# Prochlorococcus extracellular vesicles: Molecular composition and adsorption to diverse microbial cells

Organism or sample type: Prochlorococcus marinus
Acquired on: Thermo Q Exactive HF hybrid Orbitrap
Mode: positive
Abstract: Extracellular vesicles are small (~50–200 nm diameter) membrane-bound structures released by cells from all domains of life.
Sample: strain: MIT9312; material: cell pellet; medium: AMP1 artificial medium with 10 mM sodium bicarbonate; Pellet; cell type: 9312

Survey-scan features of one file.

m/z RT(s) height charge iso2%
182.067 721 7.8e5 - -
227.034 721 7.1e5 - -
148.060 722 5.0e8 1 1
130.050 722 1.1e8 1 1
84.045 722 5.4e7 1 -
171.076 722 3.0e7 1 -
102.055 722 2.2e7 1 1
464.136 722 2.1e6 1 16
149.058 722 1.9e6 - -
136.062 722 1.8e6 - -
333.060 722 1.4e6 1 -
317.083 722 1.9e7 1 13
206.077 722 8.9e5 1 -
85.029 722 8.9e5 - -
276.119 722 7.0e5 1 -
295.114 722 7.0e5 - -
252.083 723 8.7e6 - -
211.056 723 2.8e6 1 16
664.117 723 2.5e6 1 13
212.095 724 2.2e7 1 -
252.108 724 5.5e6 1 -
486.105 724 2.0e6 1 29
339.065 724 1.6e6 1 13
123.056 724 1.3e6 1 -
633.159 724 9.1e5 1 41
234.077 727 2.8e6 1 -
250.051 727 8.5e5 - -
165.071 727 6.9e5 - -
238.067 735 2.9e6 1 14
197.041 735 9.8e5 1 -
134.045 736 3.8e6 1 -
289.052 737 1.9e6 1 13
311.034 737 6.5e5 - -
176.103 739 2.0e7 1 1
159.076 739 1.4e7 1 -
198.085 739 2.3e6 1 -
113.071 739 1.7e6 1 -
239.099 741 7.6e5 1 13
100.087 764 7.2e5 - -
151.035 769 1.3e6 - -
399.145 769 1.2e6 - -
235.093 771 7.6e5 1 -
197.009 788 7.6e5 - -
141.051 789 1.8e6 - -
199.042 792 1.6e6 1 28
239.021 792 8.1e5 - -
164.067 792 3.1e7 1 15
123.041 792 1.1e7 1 14
181.031 792 2.2e6 - -
182.032 792 6.9e5 - -
324.059 798 9.7e5 1 -
103.087 822 1.7e6 - -
119.082 822 1.1e6 - -
219.005 823 7.3e5 1 -
139.018 824 2.3e6 - -
364.065 839 8.3e5 1 -
250.988 840 3.3e6 1 -
265.003 841 1.2e6 - -
273.037 841 9.2e5 1 -
244.024 842 1.3e7 1 17
202.997 842 2.3e6 - -
695.914 843 2.8e6 1 46
94.046 843 1.6e6 - -
260.001 843 1.5e6 - -
350.932 843 1.2e6 1 25
465.926 844 7.6e6 1 30
248.022 844 7.4e6 - -
391.958 844 7.0e6 1 25
133.028 844 6.6e6 - -
317.991 844 5.6e6 1 21
363.016 844 4.0e6 - -
276.964 844 3.8e6 1 20
593.004 844 3.4e6 1 24
478.010 844 3.4e6 1 15
580.920 844 3.1e6 1 35
707.998 844 2.5e6 1 27
822.992 844 1.1e6 1 36
230.995 844 9.5e5 - -
810.908 844 9.2e5 1 51
333.969 844 9.0e5 1 9
250.018 844 6.7e5 - -
114.559 845 8.1e5 - -
278.064 848 1.0e6 1 -
261.037 848 7.5e5 - -
243.026 848 6.5e5 - -
225.016 850 8.0e5 - -
127.039 850 6.5e5 - -
125.038 896 1.5e6 - -
86.072 917 1.3e6 - -
182.032 953 6.8e5 1 -
237.987 957 8.1e5 - -
119.082 967 9.5e5 - -
613.160 1016 6.5e5 1 -
225.021 1046 7.0e5 - -
165.068 1066 3.2e6 - -
181.031 1066 2.3e6 - -
124.041 1066 1.3e6 - -
239.021 1074 1.1e6 - -
199.041 1075 1.8e6 - -
221.023 1075 7.1e5 - -
313.000 1077 6.8e5 - -
147.113 1095 6.6e5 - -
123.041 1120 1.0e7 - -
175.119 1135 3.1e6 1 -
182.078 1158 1.2e6 - -
192.062 1159 1.3e6 - -
197.008 1169 1.2e6 1 -
141.051 1170 2.0e6 - -
151.035 1195 1.5e6 1 -
139.018 1204 3.7e6 - -
180.044 1243 2.5e6 - -
103.087 1245 1.4e6 - -
85.077 1245 1.1e6 1 -
214.090 1279 1.3e6 - -
119.082 1283 1.1e6 - -
114.092 1324 8.3e5 1 -
98.072 1329 4.5e6 - -
101.071 1329 1.5e6 - -
163.033 1334 1.6e6 1 14
122.007 1335 1.4e6 1 15
99.056 1335 8.7e5 1 -
120.972 1337 2.0e6 1 14
161.999 1337 1.5e6 1 -
144.927 1337 1.0e6 - -
110.072 1338 1.7e6 1 5
202.922 1338 1.1e6 - -
160.965 1339 8.4e5 1 15
186.944 1339 4.6e6 1 14
226.936 1339 4.5e6 1 15
268.893 1339 8.0e5 - -
106.972 1340 1.1e6 - -
292.908 1341 4.1e6 1 15
83.061 1341 3.4e6 - -
358.880 1341 2.5e6 1 15
464.844 1341 2.2e6 - -
504.836 1341 8.1e5 1 -
254.932 1341 6.7e5 - -
372.893 1341 6.6e5 1 -
398.872 1342 2.0e6 1 16
332.901 1342 1.3e6 1 16
111.092 1342 7.8e5 - -
570.810 1345 9.5e5 - -
97.077 1346 1.8e6 - -
85.077 1346 1.0e6 - -
676.774 1346 8.3e5 - -
488.843 1352 6.5e5 - -
298.922 1353 7.1e5 - -
426.868 1353 6.7e5 - -
83.061 1354 2.8e6 - -
94.046 1354 1.3e6 - -
119.082 1355 8.1e5 - -
98.072 1356 2.9e6 - -
695.851 1356 1.3e6 1 -
885.797 1356 1.0e6 - -
823.797 1356 7.3e5 - -
420.867 1356 1.2e7 - -
527.887 1356 2.2e6 - -
789.821 1356 1.7e6 - -
791.793 1356 1.5e6 - -
487.868 1356 1.1e6 - -
795.739 1356 9.2e5 - -
185.115 1356 9.1e5 - -
822.742 1356 8.4e5 - -
382.878 1356 8.3e5 - -
765.742 1356 6.9e5 - -
274.910 1357 1.1e8 - -
234.918 1357 1.1e8 - -
340.882 1357 5.2e7 1 2
380.874 1357 3.8e7 - -
446.846 1357 2.9e7 - -
552.811 1357 2.0e7 - -
548.865 1357 1.9e7 - -
314.903 1357 1.8e7 - -
632.847 1357 1.7e7 - -
570.847 1357 1.4e7 - -
800.812 1357 1.2e7 - -
592.803 1357 1.1e7 - -
508.847 1357 9.6e6 1 -
676.811 1357 8.3e6 - -
614.811 1357 7.7e6 - -
698.766 1357 4.6e6 - -
782.775 1357 4.3e6 1 -
742.757 1357 4.0e6 - -
130.958 1357 2.9e6 - -
276.914 1357 1.7e6 - -
870.703 1357 1.4e6 - -
611.869 1357 1.2e6 - -
655.833 1357 1.1e6 - -
889.748 1357 1.1e6 - -
875.776 1357 1.1e6 1 -
696.820 1357 1.0e6 - -
425.868 1357 1.0e6 - -
554.825 1357 9.9e5 - -
700.767 1357 9.6e5 - -
594.805 1357 7.6e5 - -
466.887 1357 7.5e5 - -
753.748 1357 7.4e5 - -
593.832 1357 6.9e5 - -
667.794 1357 6.8e5 - -
884.794 1358 7.4e6 - -
760.794 1358 3.9e6 - -
842.803 1358 3.2e6 - -
831.813 1358 1.7e6 - -
110.072 1358 1.5e6 - -
747.830 1358 1.4e6 - -
674.838 1358 1.1e6 - -
705.839 1358 1.0e6 1 -
625.788 1358 1.0e6 - -
740.783 1358 8.4e5 - -
718.834 1358 8.0e5 - -
846.749 1358 7.5e5 - -
663.848 1358 7.3e5 - -
685.830 1359 9.1e5 - -
764.739 1360 6.9e6 - -
720.776 1360 5.4e6 - -
826.739 1360 4.7e6 - -
275.914 1360 3.1e6 - -
342.898 1360 1.9e6 - -
319.903 1360 1.7e6 - -
236.922 1360 1.5e6 - -
633.851 1360 1.5e6 - -
514.834 1360 1.5e6 - -
403.886 1360 1.3e6 - -
866.758 1360 1.2e6 - -
465.887 1360 1.1e6 - -
779.834 1360 1.0e6 - -
843.305 1360 8.3e5 - -
817.721 1360 8.0e5 - -
877.748 1360 7.8e5 - -
168.946 1361 7.1e7 - -
274.936 1361 1.3e7 - -
212.936 1361 8.0e6 - -
408.869 1361 2.0e6 - -
802.781 1361 1.0e6 - -
886.762 1361 9.2e5 - -
888.707 1361 7.1e5 - -
186.957 1361 7.1e5 - -
169.980 1364 1.0e7 - -
147.998 1364 2.1e6 - -
253.962 1364 8.4e5 - -
209.973 1364 4.9e6 - -
526.833 1364 3.1e6 - -
130.958 1364 2.9e6 - -
297.921 1364 1.3e6 - -
824.764 1364 1.1e6 - -
620.798 1364 1.0e6 - -
731.756 1364 9.0e5 - -
751.775 1364 8.4e5 - -
689.775 1364 6.9e5 - -
106.046 1364 6.8e5 - -
386.887 1364 6.5e5 - -
486.839 1365 2.4e7 1 -
636.793 1365 8.7e6 1 5
698.794 1365 6.5e6 - -
129.957 1365 5.2e6 - -
235.921 1365 2.7e6 - -
769.812 1365 2.1e6 1 -
864.783 1365 2.0e6 - -
717.833 1365 1.7e6 - -
711.757 1365 1.6e6 - -
873.803 1365 1.6e6 1 -
780.801 1365 1.4e6 - -
848.721 1365 1.4e6 - -
381.904 1365 1.4e6 - -
553.814 1365 1.3e6 - -
605.793 1365 1.2e6 - -
169.949 1365 9.3e5 - -
835.757 1365 9.1e5 - -
890.709 1365 6.4e5 - -
592.829 1366 8.6e6 - -
758.821 1366 2.6e6 1 -
727.820 1366 1.6e6 - -
381.878 1366 1.5e6 - -
815.748 1366 1.2e6 - -
855.766 1366 1.2e6 1 -
634.852 1366 9.1e5 - -
801.314 1366 8.5e5 - -
709.784 1366 7.8e5 - -
729.793 1366 7.6e5 - -
404.886 1366 6.5e5 - -
853.794 1367 3.0e6 - -
811.803 1367 3.0e6 - -
833.785 1367 1.6e6 1 -
104.009 1367 1.3e6 - -
844.724 1367 1.1e6 - -
793.766 1367 8.6e5 - -
718.802 1367 8.2e5 - -
784.745 1367 8.1e5 - -
707.811 1367 7.7e5 - -
424.864 1368 1.9e7 - -
105.043 1368 1.3e7 - -
354.895 1368 8.6e6 - -
822.794 1368 6.2e6 - -
844.775 1368 2.5e6 - -
398.885 1368 2.2e6 - -
236.933 1368 2.1e6 - -
447.850 1368 1.6e6 - -
895.785 1368 1.6e6 - -
678.772 1368 1.3e6 - -
771.784 1368 9.5e5 - -
762.765 1368 8.5e5 - -
677.815 1368 7.6e5 1 -
643.838 1368 7.4e5 - -
859.712 1368 7.2e5 - -
854.296 1368 7.1e5 - -
128.954 1369 4.3e8 - -
318.900 1369 4.0e7 - -
296.918 1369 3.1e7 - -
526.883 1369 3.0e7 - -
208.938 1369 2.8e7 - -
380.900 1369 2.8e7 - -
402.882 1369 2.3e7 - -
252.928 1369 2.1e7 - -
464.883 1369 1.8e7 - -
486.865 1369 1.7e7 - -
716.830 1369 1.5e7 - -
610.865 1369 1.5e7 - -
694.848 1369 1.3e7 - -
658.775 1369 1.3e7 1 -
654.829 1369 1.2e7 - -
442.901 1369 9.1e6 1 -
778.830 1369 8.7e6 - -
530.830 1369 8.3e6 - -
738.812 1369 7.5e6 1 -
358.892 1369 7.4e6 1 -
804.759 1369 5.0e6 1 -
862.812 1369 4.1e6 1 -
302.905 1369 2.9e6 - -
837.730 1369 1.6e6 - -
801.815 1369 1.6e6 - -
448.864 1369 1.4e6 - -
528.888 1369 1.4e6 - -
749.803 1369 1.2e6 - -
571.850 1369 1.1e6 1 -
845.756 1369 9.4e5 - -
550.869 1369 8.9e5 - -
612.870 1369 8.5e5 - -
593.807 1369 7.8e5 - -
382.904 1369 7.6e5 - -
170.950 1369 7.4e5 - -
812.305 1369 7.1e5 - -
656.834 1369 7.0e5 - -
358.918 1370 1.1e7 - -
106.972 1370 2.7e6 - -
549.869 1370 1.5e6 - -
248.931 1370 1.4e6 - -
813.775 1370 1.1e6 - -
320.904 1370 1.0e6 - -
699.799 1372 6.5e5 - -
106.972 1373 2.3e6 - -
630.786 1376 1.4e6 - -
798.750 1376 7.3e5 - -
850.791 1376 7.2e5 - -
842.714 1376 6.7e5 - -
816.786 1377 2.4e6 1 9
674.749 1377 2.2e6 - -
608.777 1377 2.0e6 - -
608.803 1377 1.6e6 - -
546.804 1377 1.5e6 - -
754.786 1377 1.5e6 - -
652.768 1377 1.4e6 - -
780.713 1377 1.2e6 - -
714.770 1377 1.1e6 - -
736.750 1377 9.5e5 - -
838.767 1377 9.4e5 - -
714.738 1377 8.4e5 - -
758.731 1377 7.3e5 - -
502.813 1378 4.3e6 1 8
564.839 1378 4.3e6 1 11
568.785 1378 3.9e6 1 7
648.822 1378 3.6e6 1 12
732.804 1378 3.1e6 1 10
502.839 1378 3.1e6 1 -
710.822 1378 2.9e6 1 10
670.804 1378 2.4e6 - -
692.785 1378 1.6e6 - -
794.804 1378 1.5e6 - -
820.732 1378 7.9e5 - -
396.849 1379 9.0e6 1 8
462.820 1379 5.0e6 1 8
480.857 1379 4.1e6 - -
626.840 1379 3.4e6 1 10
440.839 1379 3.2e6 - -
436.841 1379 2.5e6 - -
586.821 1379 2.4e6 - -
524.821 1379 2.0e6 - -
480.819 1379 8.4e5 - -
290.884 1380 2.4e7 1 6
356.856 1380 1.2e7 1 5
334.874 1380 9.1e6 1 7
542.857 1380 7.1e6 1 9
396.874 1380 5.4e6 1 -
418.856 1380 4.1e6 1 -
330.877 1380 3.5e6 - -
584.759 1380 1.9e6 - -
832.760 1380 1.1e6 - -
690.723 1380 9.8e5 - -
624.750 1380 8.3e5 - -
646.760 1380 8.2e5 - -
668.742 1380 8.0e5 - -
